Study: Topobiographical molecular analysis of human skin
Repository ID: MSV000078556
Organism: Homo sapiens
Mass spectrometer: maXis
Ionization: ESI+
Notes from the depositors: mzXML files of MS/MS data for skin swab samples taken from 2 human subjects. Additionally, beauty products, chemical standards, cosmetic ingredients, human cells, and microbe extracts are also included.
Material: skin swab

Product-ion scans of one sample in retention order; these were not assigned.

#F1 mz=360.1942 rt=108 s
m/z 105.0336 [36] | 106.0355 [3] | 107.0389 [4] | 122.0806 [3] | 159.0285 [3] | 163.0741 [100] | 164.0782 [17] | 165.0785 [3] | 183.0600 [4] | 183.1030 [3] | 205.0469 [3] | 217.0141 [4] | 225.1103 [4] | 247.1341 [3] | 265.0987 [4] | 268.0298 [3] | 269.0072 [3] | 292.0046 [3] | 306.0790 [3] | 314.0679 [4] | 323.1883 [4] | 343.1488 [4]

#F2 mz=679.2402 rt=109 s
m/z 155.0721 [7] | 163.0721 [6] | 212.9216 [5] | 229.0770 [6] | 243.0970 [5] | 248.9565 [5] | 256.0647 [5] | 337.1040 [100] | 338.1041 [9] | 339.1129 [4] | 340.1062 [5] | 344.0591 [5] | 365.1354 [94] | 365.2031 [4] | 366.1392 [42] | 366.2180 [5] | 367.1390 [6] | 397.1016 [5] | 415.1058 [5] | 459.9119 [5] | 489.5554 [7] | 496.5570 [6] | 501.8341 [6] | 505.6091 [7] | 507.6139 [5] | 522.3715 [5] | 668.8854 [7]

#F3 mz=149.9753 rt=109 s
m/z 90.9048 [8] | 97.9926 [12] | 104.9635 [10] | 105.0336 [54] | 106.0390 [13] | 108.0305 [10] | 109.0654 [10] | 113.9613 [7] | 115.0092 [10] | 118.0063 [7] | 121.0274 [10] | 121.0974 [7] | 123.0811 [8] | 132.0060 [5] | 132.0528 [8] | 134.9517 [7] | 137.0547 [8] | 141.9837 [7] | 147.0311 [14] | 149.9768 [100]

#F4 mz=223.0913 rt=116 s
m/z 91.0545 [3] | 93.0324 [3] | 101.0608 [4] | 108.0779 [3] | 115.0681 [4] | 117.0363 [4] | 119.0365 [4] | 121.0645 [4] | 141.9587 [4] | 147.0454 [4] | 147.1202 [3] | 159.9678 [4] | 161.0954 [3] | 161.9118 [4] | 167.0958 [4] | 168.1077 [4] | 177.9791 [4] | 179.1454 [3] | 189.0199 [4] | 189.1265 [3] | 194.0633 [4] | 197.0130 [3] | 205.0894 [4] | 206.0840 [4] | 207.0993 [4] | 210.0876 [4] | 213.1068 [4] | 223.0939 [100]

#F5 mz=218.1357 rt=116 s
m/z 91.0554 [7] | 95.0848 [9] | 99.0433 [9] | 109.0640 [7] | 109.0994 [9] | 110.1025 [8] | 123.0756 [7] | 125.0571 [10] | 127.0707 [8] | 134.0662 [8] | 135.0797 [7] | 137.0997 [11] | 141.0934 [8] | 155.0197 [7] | 155.1066 [23] | 161.0730 [7] | 165.0929 [12] | 166.0909 [8] | 167.1063 [12] | 169.0702 [9] | 179.0390 [7] | 183.1008 [100] | 184.1026 [18] | 199.0835 [11] | 199.1255 [8] | 200.0918 [8] | 201.1083 [7] | 216.1155 [7]

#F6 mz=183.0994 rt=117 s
m/z 76.0671 [9] | 91.0526 [8] | 95.0456 [8] | 97.0671 [8] | 97.9686 [17] | 99.0422 [30] | 101.0588 [7] | 105.0680 [9] | 109.1004 [17] | 113.0573 [8] | 119.0873 [20] | 123.0802 [51] | 124.0804 [8] | 125.0585 [59] | 129.0361 [9] | 137.0950 [39] | 138.0338 [8] | 138.0984 [10] | 139.0448 [8] | 141.0885 [15] | 143.9948 [9] | 147.0820 [8] | 155.1035 [25] | 156.1089 [8] | 165.0893 [100] | 166.0949 [11] | 180.0113 [9] | 183.1009 [75]

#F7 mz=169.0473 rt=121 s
m/z 95.0498 [4] | 97.0032 [4] | 99.0424 [3] | 107.0840 [5] | 109.0277 [19] | 109.0652 [10] | 110.0282 [5] | 111.0068 [10] | 111.0420 [5] | 112.0143 [4] | 123.0832 [3] | 125.0986 [5] | 126.0306 [9] | 127.0362 [3] | 138.0407 [3] | 141.0541 [95] | 141.0848 [3] | 142.0588 [7] | 147.0406 [3] | 150.0428 [4] | 151.0739 [9] | 153.0969 [3] | 154.0271 [5] | 159.0708 [4] | 160.0578 [3] | 167.0367 [3] | 167.1045 [4] | 169.0485 [100]

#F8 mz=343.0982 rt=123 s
m/z 97.0306 [5] | 105.0323 [28] | 106.0378 [6] | 108.0201 [6] | 123.0070 [7] | 123.0409 [4] | 138.0269 [6] | 140.0457 [7] | 153.0549 [5] | 154.0584 [5] | 163.0746 [100] | 164.0784 [15] | 181.0490 [55] | 181.0852 [5] | 182.0510 [8] | 193.0497 [4] | 199.0602 [7] | 203.0982 [5] | 221.0654 [5] | 224.0224 [7] | 229.0856 [6] | 264.0278 [4] | 283.0815 [6] | 307.1612 [4] | 319.0585 [4] | 325.0901 [24] | 326.1000 [10] | 327.1852 [5]

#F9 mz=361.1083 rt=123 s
m/z 93.0302 [7] | 105.0323 [39] | 106.0358 [14] | 108.0201 [5] | 123.0059 [4] | 124.0114 [4] | 125.0563 [5] | 137.0228 [5] | 138.0292 [5] | 153.0523 [7] | 163.0743 [94] | 164.0771 [19] | 165.2122 [4] | 181.0475 [100] | 181.0769 [9] | 182.0506 [13] | 199.0609 [10] | 209.0716 [4] | 211.0772 [4] | 224.0700 [5] | 267.0862 [5] | 283.0939 [4] | 325.0895 [27] | 326.0949 [7] | 327.2715 [4] | 343.0997 [20] | 359.1636 [5] | 361.1066 [5]

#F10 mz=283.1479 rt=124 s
m/z 97.1109 [10] | 113.0573 [8] | 121.0251 [7] | 123.0567 [7] | 125.0528 [9] | 138.0970 [8] | 155.0272 [7] | 159.1135 [8] | 163.0726 [7] | 169.0573 [9] | 171.1004 [10] | 179.1800 [9] | 201.1848 [7] | 205.1205 [10] | 206.0669 [8] | 215.0238 [8] | 221.0684 [7] | 223.0943 [8] | 225.0770 [7] | 241.1383 [9] | 242.0793 [8] | 248.2382 [8] | 251.1252 [7] | 262.0834 [8] | 265.0723 [7] | 265.1394 [11] | 267.1284 [7] | 283.1509 [100]

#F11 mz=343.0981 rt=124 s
m/z 95.0472 [5] | 105.0330 [28] | 106.0365 [7] | 107.0367 [6] | 114.0530 [6] | 123.0060 [8] | 123.0456 [10] | 126.0276 [4] | 137.0592 [5] | 162.9837 [5] | 163.0746 [100] | 163.1091 [5] | 164.0773 [19] | 165.0181 [5] | 165.0521 [8] | 169.0469 [5] | 171.0967 [8] | 181.0482 [26] | 182.0505 [8] | 193.0508 [15] | 195.0811 [5] | 200.1396 [5] | 225.9578 [5] | 250.9110 [5] | 259.0826 [5] | 284.0614 [5] | 299.0411 [5] | 327.0894 [11]

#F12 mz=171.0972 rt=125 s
m/z 93.0344 [2] | 94.0400 [1] | 99.0048 [2] | 99.0463 [2] | 99.0780 [1] | 101.1228 [2] | 101.9823 [1] | 109.0276 [2] | 109.0993 [1] | 110.0299 [3] | 111.0085 [6] | 111.0449 [5] | 112.0491 [2] | 121.0470 [1] | 123.0435 [2] | 123.0730 [2] | 125.0607 [5] | 126.0308 [8] | 126.0588 [2] | 127.0328 [1] | 139.0401 [2] | 141.0550 [15] | 142.0564 [4] | 146.0202 [2] | 151.0368 [3] | 157.0487 [2] | 169.0487 [24] | 171.0986 [100]

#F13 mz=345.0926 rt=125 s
m/z 105.0327 [57] | 106.0394 [15] | 108.0221 [7] | 116.9976 [6] | 119.0517 [7] | 123.0424 [16] | 140.0476 [7] | 163.0397 [16] | 163.0745 [100] | 164.0803 [11] | 165.0200 [9] | 165.0553 [12] | 171.0950 [14] | 177.0509 [8] | 183.0609 [7] | 193.0483 [14] | 196.0181 [7] | 199.1143 [9] | 248.0335 [7] | 250.0771 [8] | 265.1499 [7] | 269.1338 [8] | 274.1571 [7] | 299.0923 [10] | 317.0934 [13] | 327.0876 [28] | 329.1227 [6] | 345.0907 [8]

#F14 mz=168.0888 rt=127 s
m/z 99.0801 [5] | 105.0692 [4] | 109.0641 [6] | 110.0046 [4] | 111.0065 [5] | 117.0890 [27] | 118.0927 [5] | 124.0469 [4] | 126.9646 [5] | 131.0859 [4] | 131.1059 [34] | 132.1056 [4] | 133.0623 [10] | 134.0686 [4] | 139.0543 [6] | 141.0490 [4] | 145.0298 [4] | 149.0179 [4] | 149.1167 [100] | 150.0648 [5] | 150.1195 [9] | 151.0761 [4] | 151.1248 [6] | 152.0388 [4] | 153.0878 [4] | 157.0937 [5] | 166.1362 [4] | 168.0899 [39]

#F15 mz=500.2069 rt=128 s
m/z 91.0566 [4] | 94.0421 [4] | 135.0466 [4] | 137.0587 [100] | 138.0619 [10] | 139.0685 [5] | 147.0408 [8] | 152.0589 [4] | 192.0774 [5] | 194.0997 [5] | 200.0500 [6] | 206.0844 [4] | 210.0764 [4] | 210.1024 [5] | 213.0867 [4] | 257.1378 [5] | 260.0280 [6] | 261.1058 [8] | 282.0916 [5] | 285.1139 [7] | 303.1209 [26] | 304.1258 [5] | 310.0990 [4] | 314.0502 [4] | 335.1160 [5] | 426.7016 [4] | 431.1196 [4] | 441.0630 [5]

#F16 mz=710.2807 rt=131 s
m/z 130.9787 [6] | 140.9832 [6] | 153.0545 [28] | 154.0646 [11] | 161.0528 [6] | 169.0443 [8] | 185.0794 [77] | 186.0789 [26] | 211.0569 [8] | 289.0725 [7] | 291.0771 [6] | 294.1447 [6] | 317.1171 [6] | 343.1406 [6] | 347.1336 [61] | 348.1275 [26] | 361.1441 [9] | 364.1010 [6] | 364.1674 [6] | 365.1343 [100] | 366.1397 [33] | 367.9503 [7] | 369.1120 [47] | 377.0750 [7] | 410.2300 [7] | 416.1180 [7] | 517.1351 [7] | 533.0802 [6]

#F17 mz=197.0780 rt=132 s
m/z 108.0199 [16] | 123.0404 [3] | 125.0595 [52] | 127.0406 [5] | 127.1145 [3] | 133.0322 [4] | 135.0786 [4] | 137.0615 [5] | 146.0562 [3] | 147.0478 [3] | 149.0582 [5] | 151.0374 [100] | 151.0741 [9] | 152.0431 [17] | 153.0482 [3] | 155.1368 [3] | 170.0668 [3] | 174.0490 [3] | 174.9655 [4] | 179.0690 [52] | 180.0758 [13] | 181.0840 [3] | 195.0366 [3] | 195.0838 [3] | 197.0793 [50]

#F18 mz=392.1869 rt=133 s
m/z 91.0488 [5] | 101.0608 [4] | 103.0539 [8] | 106.0741 [4] | 107.0476 [14] | 109.0577 [4] | 115.0552 [7] | 123.0765 [4] | 127.0361 [4] | 135.0843 [5] | 145.0760 [4] | 152.0463 [4] | 167.0681 [25] | 168.0737 [8] | 180.0849 [4] | 195.1006 [9] | 197.1106 [4] | 205.0406 [4] | 213.1104 [100] | 214.1133 [13] | 215.1205 [5] | 216.0715 [4] | 221.0759 [5] | 225.1067 [4] | 255.1517 [5] | 269.0717 [4] | 300.1076 [4] | 385.6592 [4]

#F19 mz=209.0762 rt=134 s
m/z 105.0353 [14] | 107.0519 [5] | 107.0902 [5] | 118.0387 [4] | 125.0920 [4] | 131.0881 [4] | 133.1035 [5] | 135.0418 [4] | 137.0942 [5] | 139.0322 [5] | 144.9579 [8] | 147.0757 [5] | 147.1203 [4] | 149.0568 [10] | 150.0639 [9] | 151.1077 [4] | 154.0263 [4] | 158.8754 [5] | 160.0277 [4] | 161.0630 [5] | 166.0669 [4] | 169.1203 [5] | 170.9705 [6] | 179.0699 [5] | 189.1293 [5] | 194.0579 [4] | 200.0610 [5] | 209.0777 [100]

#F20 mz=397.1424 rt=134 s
m/z 107.0519 [7] | 115.0521 [5] | 123.0385 [6] | 124.9897 [6] | 131.0494 [5] | 140.0359 [5] | 145.0417 [6] | 167.0685 [17] | 185.0752 [6] | 187.0886 [5] | 191.0744 [7] | 200.8970 [5] | 203.0642 [5] | 208.0438 [5] | 209.0769 [100] | 209.1177 [5] | 210.0818 [9] | 211.1380 [5] | 247.0806 [5] | 267.0506 [6] | 287.0920 [5] | 333.1343 [9] | 346.1231 [8] | 349.1071 [6] | 363.1147 [5] | 363.1603 [5] | 364.1431 [10] | 397.1460 [18]

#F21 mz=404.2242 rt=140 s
m/z 95.0859 [8] | 107.0840 [9] | 110.1046 [8] | 119.0842 [12] | 123.1156 [48] | 131.0835 [8] | 135.0671 [9] | 147.1183 [9] | 149.0605 [9] | 152.0733 [9] | 162.0839 [9] | 163.0750 [37] | 164.0852 [8] | 189.1263 [23] | 190.1267 [13] | 207.1003 [10] | 207.1367 [100] | 208.1397 [13] | 213.0725 [11] | 225.1474 [55] | 226.1521 [13] | 242.1211 [10] | 243.0903 [9] | 255.0439 [9] | 265.1564 [8] | 291.0739 [9] | 304.0886 [8] | 344.0068 [10]

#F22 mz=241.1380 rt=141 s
m/z 97.1010 [6] | 99.0463 [6] | 100.1096 [6] | 105.0314 [13] | 106.0380 [11] | 111.0767 [6] | 121.0984 [6] | 129.0892 [6] | 137.0969 [7] | 147.0598 [7] | 150.9793 [6] | 153.0801 [6] | 156.9614 [7] | 159.0813 [6] | 162.0104 [8] | 163.0750 [10] | 166.0923 [7] | 187.0242 [6] | 197.0129 [6] | 207.1401 [9] | 220.0319 [7] | 222.0507 [7] | 223.1077 [6] | 227.1247 [6] | 231.0153 [6] | 239.0864 [6] | 239.1225 [12] | 241.1395 [100]

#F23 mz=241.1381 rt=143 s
m/z 121.0653 [8] | 122.0310 [8] | 125.0949 [9] | 128.0599 [8] | 139.0563 [8] | 143.1066 [10] | 147.0742 [9] | 149.0939 [9] | 157.0485 [10] | 163.0762 [31] | 163.1206 [11] | 164.0782 [8] | 165.1200 [10] | 166.0615 [8] | 179.1065 [8] | 183.0961 [14] | 187.0948 [9] | 189.1281 [14] | 192.0714 [10] | 196.1013 [10] | 202.0904 [10] | 207.0652 [8] | 207.0995 [15] | 207.1358 [13] | 219.0331 [11] | 219.0684 [8] | 223.1269 [16] | 241.1387 [100]

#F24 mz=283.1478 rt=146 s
m/z 105.0350 [5] | 110.8841 [5] | 113.1313 [7] | 121.0667 [6] | 121.0995 [6] | 123.1207 [5] | 126.0632 [6] | 129.0581 [6] | 130.9583 [6] | 135.0786 [5] | 137.0556 [5] | 141.0894 [5] | 145.1015 [6] | 168.1124 [6] | 169.0908 [5] | 181.1253 [5] | 183.1034 [6] | 195.1033 [5] | 201.1308 [6] | 211.1291 [6] | 223.1305 [7] | 245.0675 [5] | 247.1304 [6] | 265.1408 [29] | 267.1188 [7] | 281.1016 [8] | 281.1348 [10] | 283.1500 [100]

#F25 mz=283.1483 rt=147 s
m/z 98.0634 [4] | 107.0860 [4] | 111.0789 [3] | 119.0842 [4] | 129.0202 [4] | 129.0676 [4] | 147.0912 [4] | 152.1150 [4] | 159.1134 [4] | 162.0991 [4] | 165.0920 [4] | 173.0870 [4] | 186.0630 [4] | 203.0697 [5] | 207.0927 [4] | 222.1159 [4] | 222.1545 [4] | 228.0275 [4] | 229.0012 [5] | 232.0652 [4] | 251.0838 [9] | 265.1013 [4] | 265.1409 [8] | 265.2632 [4] | 266.1366 [4] | 281.1021 [8] | 281.1324 [10] | 283.1512 [100]

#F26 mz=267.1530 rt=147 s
m/z 111.0421 [8] | 115.0595 [9] | 119.0885 [7] | 128.0612 [8] | 135.0740 [8] | 149.0945 [8] | 155.0842 [8] | 159.0005 [7] | 160.0535 [13] | 161.0478 [8] | 171.0795 [7] | 174.1145 [10] | 175.0717 [10] | 187.0841 [7] | 187.1127 [10] | 191.1001 [8] | 193.0852 [13] | 194.0882 [14] | 207.1413 [8] | 213.1329 [7] | 217.1220 [7] | 235.0641 [8] | 247.1273 [11] | 249.1112 [34] | 249.1429 [8] | 250.1108 [14] | 265.1387 [36] | 267.1563 [100]

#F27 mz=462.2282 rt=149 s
m/z 105.0752 [4] | 114.9699 [6] | 117.0686 [5] | 121.0667 [5] | 123.0776 [5] | 125.0607 [8] | 147.0790 [9] | 154.0558 [5] | 163.0725 [5] | 171.0821 [5] | 175.0732 [14] | 187.1004 [5] | 189.1182 [5] | 193.0841 [5] | 205.0407 [5] | 219.9847 [7] | 220.9707 [5] | 235.1270 [6] | 247.1325 [23] | 265.1418 [100] | 265.1855 [8] | 266.1442 [18] | 267.1511 [5] | 281.1356 [5] | 345.1396 [5] | 348.1305 [6] | 401.1759 [5] | 403.0696 [5]

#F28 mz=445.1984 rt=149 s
m/z 109.1013 [4] | 131.0862 [4] | 149.0961 [3] | 158.0733 [6] | 193.0848 [5] | 217.1189 [3] | 236.1318 [3] | 247.1313 [25] | 261.1102 [4] | 265.1419 [100] | 266.1458 [27] | 267.1495 [4]

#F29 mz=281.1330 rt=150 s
m/z 106.0372 [6] | 117.0922 [7] | 139.1127 [7] | 149.0215 [13] | 152.0708 [8] | 155.0518 [7] | 156.0585 [9] | 163.1486 [8] | 173.0955 [9] | 205.0463 [7] | 212.0689 [7] | 217.0340 [8] | 220.1439 [7] | 225.1037 [8] | 227.0827 [8] | 236.1596 [7] | 243.0499 [7] | 243.0994 [8] | 245.1070 [7] | 251.0759 [7] | 261.1120 [7] | 263.1238 [7] | 263.2528 [8] | 265.1458 [13] | 269.0814 [7] | 271.1039 [7] | 279.1148 [8] | 281.1354 [100]

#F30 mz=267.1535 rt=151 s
m/z 108.0551 [6] | 119.0885 [5] | 125.0963 [12] | 132.0617 [7] | 135.0786 [7] | 137.0568 [5] | 141.0871 [5] | 147.0671 [5] | 171.0925 [6] | 186.0006 [5] | 193.0647 [6] | 205.0560 [6] | 205.1175 [6] | 207.1002 [6] | 209.1080 [7] | 209.1462 [6] | 210.1163 [12] | 211.0107 [5] | 211.1060 [6] | 223.8200 [6] | 233.1173 [5] | 237.0312 [6] | 249.1142 [5] | 249.2445 [5] | 251.1534 [5] | 265.1021 [7] | 265.1392 [15] | 267.1554 [100]

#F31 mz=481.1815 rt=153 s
m/z 94.0396 [7] | 107.0483 [8] | 137.0585 [100] | 138.0620 [12] | 161.0546 [7] | 167.0692 [6] | 194.0693 [11] | 211.0723 [8] | 222.0659 [9] | 223.0772 [7] | 263.1282 [8] | 265.0831 [12] | 267.0676 [7] | 267.1522 [8] | 270.0859 [7] | 271.0898 [11] | 283.0933 [6] | 285.1098 [15] | 297.1069 [29] | 298.1127 [11] | 309.1027 [15] | 315.1202 [91] | 316.1244 [17] | 321.1141 [10] | 327.1213 [12] | 337.1033 [18] | 338.1048 [8] | 433.1663 [11]

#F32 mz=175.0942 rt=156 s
m/z 88.0445 [9] | 107.0491 [10] | 107.0820 [7] | 111.0791 [53] | 112.0824 [9] | 114.0574 [8] | 121.0612 [9] | 129.0910 [20] | 137.0919 [9] | 139.0768 [32] | 144.0426 [10] | 149.0607 [8] | 149.1286 [11] | 155.0026 [9] | 155.1062 [9] | 157.0846 [100] | 158.0865 [27] | 162.0714 [8] | 173.1324 [13] | 175.0969 [14]

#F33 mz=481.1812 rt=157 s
m/z 123.0489 [10] | 135.0811 [9] | 137.0593 [100] | 138.0625 [15] | 140.0477 [13] | 151.0724 [18] | 155.0644 [9] | 167.0728 [11] | 181.0477 [15] | 193.0662 [15] | 197.0578 [10] | 200.0723 [12] | 213.0507 [9] | 221.0602 [25] | 222.0668 [19] | 227.0711 [10] | 237.0988 [10] | 257.0643 [10] | 283.0936 [11] | 285.1142 [10] | 298.1169 [13] | 309.1263 [14] | 315.1230 [51] | 316.1232 [14] | 329.0630 [10] | 338.1689 [12] | 340.1205 [10] | 386.1206 [10]

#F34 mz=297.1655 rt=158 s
m/z 118.0733 [7] | 121.0668 [8] | 123.0414 [11] | 131.1010 [8] | 153.0878 [16] | 163.0753 [7] | 177.0892 [7] | 178.0907 [8] | 184.0646 [7] | 189.0638 [7] | 195.0784 [7] | 205.1178 [7] | 208.0669 [7] | 209.1121 [7] | 217.1428 [8] | 243.1402 [7] | 253.0865 [7] | 257.2461 [10] | 258.2500 [10] | 259.1149 [7] | 276.1030 [8] | 276.2550 [7] | 277.0487 [7] | 277.1200 [12] | 279.1293 [8] | 281.1039 [7] | 295.1170 [15] | 297.1653 [100]

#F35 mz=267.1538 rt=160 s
m/z 115.0529 [10] | 116.0607 [4] | 128.0611 [6] | 129.0686 [4] | 141.0684 [4] | 144.0576 [3] | 159.0791 [3] | 187.0741 [5] | 219.1006 [4] | 249.1116 [100] | 250.1148 [16] | 265.1386 [4] | 267.1545 [19]

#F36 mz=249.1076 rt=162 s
m/z 115.0532 [22] | 116.0626 [7] | 126.0565 [4] | 128.0620 [8] | 129.0685 [6] | 131.0805 [5] | 141.0691 [10] | 144.0559 [6] | 147.0454 [9] | 157.0654 [6] | 159.0812 [7] | 167.0829 [5] | 172.0786 [5] | 173.0550 [8] | 177.0572 [4] | 178.9033 [5] | 180.1099 [4] | 185.0826 [5] | 187.0771 [8] | 189.0870 [6] | 189.1237 [4] | 199.0735 [7] | 204.0784 [8] | 213.1300 [5] | 217.0815 [5] | 221.1142 [7] | 231.0999 [10] | 249.1112 [100]

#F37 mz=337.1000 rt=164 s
m/z 97.0267 [4] | 99.0424 [5] | 119.0821 [5] | 121.0952 [4] | 140.0759 [4] | 141.0517 [4] | 151.0723 [4] | 158.0894 [4] | 169.0159 [7] | 173.0616 [5] | 175.0367 [4] | 184.9853 [4] | 186.0305 [4] | 207.1013 [4] | 226.1342 [5] | 233.0688 [6] | 237.0558 [4] | 277.1102 [4] | 283.1909 [4] | 291.1350 [4] | 293.0514 [4] | 299.1099 [4] | 311.0599 [8] | 314.1069 [4] | 317.0870 [4] | 319.1508 [4] | 319.2006 [4] | 337.1047 [100]

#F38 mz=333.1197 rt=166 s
m/z 94.0401 [6] | 105.0330 [28] | 105.0681 [6] | 106.0374 [10] | 109.0682 [6] | 121.0636 [6] | 149.0580 [100] | 149.0961 [10] | 150.0619 [9] | 152.0514 [6] | 163.0744 [6] | 167.0856 [7] | 176.1009 [6] | 209.1142 [9] | 221.1115 [6] | 231.0549 [11] | 242.0794 [6] | 243.0906 [6] | 244.0947 [8] | 245.0659 [8] | 253.0287 [7] | 254.0639 [6] | 257.0727 [9] | 259.0901 [6] | 267.0669 [6] | 271.0835 [12] | 331.1114 [10] | 333.1210 [47]

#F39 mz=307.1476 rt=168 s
m/z 99.0444 [8] | 107.0676 [8] | 116.0256 [7] | 120.0822 [9] | 137.0267 [8] | 137.0989 [10] | 139.0074 [7] | 143.0708 [7] | 145.0609 [8] | 151.1115 [14] | 153.0189 [7] | 165.0642 [7] | 167.0702 [7] | 181.0496 [18] | 190.9959 [8] | 209.0545 [7] | 209.1178 [8] | 212.0924 [7] | 229.1249 [9] | 233.1146 [9] | 233.1662 [7] | 235.0583 [9] | 265.1393 [8] | 277.0700 [8] | 289.1423 [22] | 293.1844 [7] | 305.1646 [7] | 307.1493 [100]

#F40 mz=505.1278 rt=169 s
m/z 125.0963 [3] | 136.9917 [3] | 143.0088 [4] | 151.0380 [5] | 177.0520 [2] | 181.0485 [16] | 182.0510 [5] | 183.0569 [3] | 207.1024 [2] | 211.1304 [4] | 226.0713 [2] | 228.1657 [3] | 243.1577 [4] | 255.0117 [8] | 261.1102 [6] | 265.0983 [4] | 265.1383 [4] | 281.1836 [3] | 291.0339 [5] | 307.0796 [4] | 324.0742 [3] | 327.1240 [3] | 338.2198 [3] | 343.0966 [3] | 360.0645 [3] | 385.0349 [3] | 502.1237 [5] | 505.1309 [100]

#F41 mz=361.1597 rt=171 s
m/z 103.0572 [4] | 105.0326 [22] | 106.0356 [7] | 137.0594 [7] | 137.1011 [5] | 145.0670 [4] | 151.0747 [9] | 157.0661 [5] | 161.0573 [5] | 163.0752 [100] | 164.0757 [16] | 165.0678 [6] | 167.0658 [10] | 180.0756 [4] | 181.0423 [5] | 181.0845 [13] | 185.1142 [5] | 189.0918 [9] | 190.0819 [7] | 191.1414 [7] | 253.0886 [5] | 287.1180 [4] | 289.1909 [4] | 291.1993 [6] | 309.2062 [7] | 317.1383 [10] | 325.2101 [5] | 361.1641 [9]

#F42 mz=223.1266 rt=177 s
m/z 92.0533 [4] | 107.0882 [5] | 108.0738 [4] | 113.9639 [4] | 114.0892 [5] | 116.0577 [4] | 123.0899 [4] | 131.0913 [5] | 137.0570 [7] | 143.1040 [4] | 149.0897 [4] | 151.0528 [5] | 151.0723 [4] | 151.1119 [4] | 163.1316 [23] | 177.0891 [4] | 177.1262 [4] | 183.1050 [4] | 185.1068 [4] | 190.0984 [5] | 197.0689 [4] | 201.1113 [4] | 202.0993 [4] | 207.1354 [14] | 214.1223 [9] | 215.1230 [5] | 221.1572 [4] | 223.1281 [100]

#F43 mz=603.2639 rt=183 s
m/z 189.0518 [4] | 209.0466 [23] | 209.0789 [3] | 227.0574 [39] | 228.0623 [4] | 229.0601 [4] | 235.0948 [4] | 245.0685 [35] | 246.0721 [10] | 260.1880 [3] | 263.0799 [21] | 265.0827 [4] | 281.0891 [4] | 307.1476 [5] | 323.1807 [4] | 365.1316 [4] | 414.1214 [3] | 415.1618 [100] | 416.1639 [14] | 417.1602 [3] | 433.1715 [9]

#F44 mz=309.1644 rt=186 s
m/z 95.0492 [7] | 95.0899 [7] | 97.0659 [7] | 109.1035 [7] | 111.0816 [6] | 121.0996 [7] | 123.0770 [7] | 134.0571 [7] | 143.1040 [7] | 149.1001 [7] | 178.1252 [7] | 181.0746 [7] | 185.0530 [9] | 189.1294 [9] | 206.1241 [8] | 213.1215 [7] | 247.0807 [6] | 247.1088 [7] | 249.1423 [6] | 251.1632 [6] | 260.0245 [7] | 263.0823 [7] | 271.1666 [7] | 285.0342 [6] | 289.1363 [10] | 307.1126 [7] | 307.1506 [100] | 309.1650 [76]

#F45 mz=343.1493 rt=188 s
m/z 98.0674 [6] | 105.0321 [63] | 111.0769 [10] | 113.0954 [5] | 124.0380 [6] | 125.0964 [11] | 128.0579 [5] | 129.0655 [5] | 131.0859 [5] | 137.0593 [8] | 155.1068 [5] | 163.0744 [100] | 164.0752 [10] | 165.0795 [7] | 170.0593 [6] | 170.0956 [6] | 181.0509 [24] | 181.1269 [6] | 199.0656 [7] | 253.1426 [7] | 267.1613 [9] | 275.1985 [8] | 289.0831 [6] | 306.1691 [5] | 309.1996 [9] | 311.1885 [9] | 318.0970 [6] | 325.0777 [13]

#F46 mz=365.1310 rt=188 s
m/z 138.0690 [4] | 150.0575 [4] | 151.0455 [4] | 155.0719 [4] | 161.0278 [4] | 165.0744 [4] | 167.0717 [10] | 169.1220 [4] | 171.1023 [4] | 190.1232 [4] | 193.1092 [4] | 193.1589 [4] | 196.1045 [4] | 201.0972 [4] | 214.9744 [4] | 243.0930 [5] | 256.1757 [4] | 263.1629 [4] | 279.1340 [5] | 287.0719 [4] | 288.1205 [4] | 313.1793 [4] | 326.0176 [4] | 326.1110 [4] | 327.1674 [4] | 363.1879 [5] | 363.1988 [8] | 365.1339 [100]

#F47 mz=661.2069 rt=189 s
m/z 122.0356 [5] | 137.0592 [13] | 140.0458 [6] | 149.0586 [8] | 151.0374 [19] | 153.0563 [6] | 177.0542 [20] | 181.0480 [100] | 182.0509 [18] | 199.0596 [17] | 213.0862 [7] | 264.1603 [6] | 273.1101 [10] | 301.1054 [31] | 315.1924 [6] | 319.1155 [45] | 320.1593 [7] | 323.1779 [12] | 325.0887 [11] | 337.1056 [7] | 343.1015 [47] | 344.1008 [6] | 351.1796 [11] | 356.1131 [8] | 365.1997 [6] | 403.1422 [9] | 469.0290 [5] | 526.3177 [7]

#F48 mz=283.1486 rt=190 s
m/z 95.0510 [7] | 109.1034 [7] | 121.0688 [8] | 127.1078 [7] | 132.1075 [8] | 133.0988 [7] | 143.1086 [7] | 144.9626 [8] | 145.1015 [7] | 167.1035 [7] | 179.0629 [9] | 181.1253 [7] | 183.0327 [7] | 193.0620 [7] | 195.1061 [7] | 205.1688 [7] | 217.0136 [9] | 217.0429 [8] | 221.2191 [7] | 223.1453 [10] | 235.0580 [8] | 253.0877 [15] | 263.1462 [7] | 265.1319 [11] | 266.1447 [7] | 274.1076 [8] | 281.1136 [7] | 283.1492 [100]

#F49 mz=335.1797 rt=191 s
m/z 95.0471 [13] | 105.0314 [15] | 111.0809 [14] | 123.0434 [16] | 131.0173 [16] | 149.0632 [14] | 150.0630 [32] | 150.9887 [14] | 151.0623 [25] | 159.1158 [13] | 161.1284 [15] | 180.9486 [14] | 209.1174 [13] | 214.1149 [14] | 223.0858 [15] | 233.1132 [13] | 244.1389 [13] | 258.0849 [17] | 284.1047 [13] | 287.1388 [13] | 292.0751 [13] | 307.0501 [15] | 312.0583 [14] | 319.2144 [15] | 319.2535 [15] | 333.1649 [35] | 333.1931 [23] | 335.1812 [100]

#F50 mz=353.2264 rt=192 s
m/z 105.0669 [6] | 130.0791 [5] | 135.0785 [5] | 137.0567 [5] | 166.0820 [5] | 169.0984 [5] | 170.0667 [6] | 179.0724 [6] | 181.0502 [6] | 185.1149 [7] | 193.1198 [6] | 211.0972 [6] | 237.1075 [6] | 239.0801 [6] | 247.0864 [6] | 250.9579 [5] | 256.0352 [6] | 266.1444 [7] | 285.0705 [5] | 288.0591 [5] | 293.1258 [6] | 295.1512 [6] | 305.2195 [6] | 313.0551 [8] | 313.1128 [6] | 351.1779 [39] | 351.2072 [30] | 353.2277 [100]

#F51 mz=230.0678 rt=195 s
m/z 105.0326 [32] | 106.0365 [5] | 123.0413 [4] | 149.0596 [100] | 150.0620 [19] | 211.0957 [62] | 212.1001 [11] | 230.0697 [16]
